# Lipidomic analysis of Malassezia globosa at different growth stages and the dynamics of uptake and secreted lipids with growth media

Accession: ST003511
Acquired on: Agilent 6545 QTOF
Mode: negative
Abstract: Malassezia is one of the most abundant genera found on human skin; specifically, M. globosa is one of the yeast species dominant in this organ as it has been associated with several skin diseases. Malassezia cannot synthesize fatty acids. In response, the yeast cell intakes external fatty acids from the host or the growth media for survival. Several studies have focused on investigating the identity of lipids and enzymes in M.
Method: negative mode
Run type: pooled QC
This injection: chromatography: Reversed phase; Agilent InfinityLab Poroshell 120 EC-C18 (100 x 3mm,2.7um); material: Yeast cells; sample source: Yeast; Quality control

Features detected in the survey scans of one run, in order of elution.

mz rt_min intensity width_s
157.014 20.80 1.5e3 30
219.028 20.82 1.5e3 2
415.321 20.82 1.4e3 15
157.010 20.83 1.4e3 2
297.154 20.85 1.1e3 11
429.305 20.85 1.1e3 2
146.012 20.89 1.7e3 2
162.007 20.91 1.1e3 7
1433.347 20.91 1.1e3 5
825.630 20.91 1.2e3 20
132.013 20.93 1.2e3 13
105.018 20.97 1.0e3 3
542.319 20.99 1.1e3 1
175.873 20.99 1.1e3 4
156.014 20.99 1.1e3 10
340.204 21.00 1.2e3 13
514.325 21.01 2.9e3 39
415.318 21.01 1.3e3 7
118.996 21.01 1.2e3 3
1596.383 21.02 1.8e3 5
461.331 21.02 1.4e3 10
207.010 21.02 1.3e3 5
503.321 21.02 1.0e3 9
1527.391 21.02 1.3e3 4
462.314 21.02 1.1e3 12
517.321 21.03 1.6e3 4
1626.388 21.03 1.0e3 4
516.324 21.04 2.2e3 27
218.031 21.04 1.2e3 10
116.928 21.05 1.5e3 2
102.005 21.06 1.3e3 4
175.004 21.08 2.1e3 2
129.021 21.11 1.2e3 8
983.208 21.12 1.8e3 4
157.016 21.12 1.3e3 1
415.320 21.13 1.5e3 5
297.048 21.14 1.8e3 5
191.016 21.14 1.5e3 10
982.209 21.14 1.5e3 4
713.624 21.14 1.0e3 9
149.009 21.14 2.3e3 5
1691.423 21.14 1.6e3 4
1791.421 21.14 1.2e3 3
1805.422 21.14 1.1e3 4
1758.417 21.15 1.8e3 5
1717.423 21.15 2.0e3 3
982.707 21.15 1.8e3 4
429.304 21.15 1.4e3 20
984.207 21.15 1.3e3 6
1567.332 21.16 1.6e3 5
1790.424 21.16 1.1e3 4
371.067 21.17 1.5e3 3
1775.410 21.17 1.1e3 4
1453.336 21.17 2.1e3 6
1568.333 21.17 1.8e3 6
265.149 21.18 1.4e3 12
190.019 21.19 1.4e3 7
147.009 21.20 2.3e3 1
513.328 21.21 1.2e3 11
163.003 21.21 1.2e3 9
162.007 21.22 1.4e3 8
139.007 21.22 1.7e3 5
309.175 21.22 1.2e3 6
490.319 21.22 1.0e3 11
203.017 21.23 1.7e3 5
204.018 21.23 1.7e3 10
128.002 21.23 1.2e3 14
461.311 21.26 3.1e3 24
805.985 21.26 1.0e3 8
531.318 21.26 2.0e3 34
415.311 21.27 1.1e3 3
116.928 21.28 1.6e3 6
203.016 21.29 1.2e3 5
257.937 21.30 1.1e3 6
156.014 21.33 1.1e3 9
205.052 21.33 1.0e3 6
260.008 21.34 1.2e3 5
461.329 21.34 1.1e3 6
445.318 21.35 3.0e3 7
233.009 21.35 2.3e3 7
313.079 21.35 2.2e3 6
204.001 21.35 2.1e3 7
428.271 21.35 1.7e3 4
145.049 21.35 1.6e3 3
275.056 21.35 1.3e3 4
202.998 21.35 1.1e3 4
239.060 21.35 2.9e3 6
105.017 21.35 2.2e3 3
291.051 21.35 2.0e3 6
113.003 21.35 1.6e3 4
134.865 21.35 1.3e3 2
157.013 21.35 1.3e3 15
399.313 21.35 1.2e3 6
761.600 21.36 3.0e3 4
187.003 21.36 2.7e3 7
416.326 21.36 1.7e3 6
297.048 21.36 1.3e3 5
527.449 21.36 1.3e3 5
1439.192 21.36 1.3e3 6
1279.101 21.36 1.1e3 6
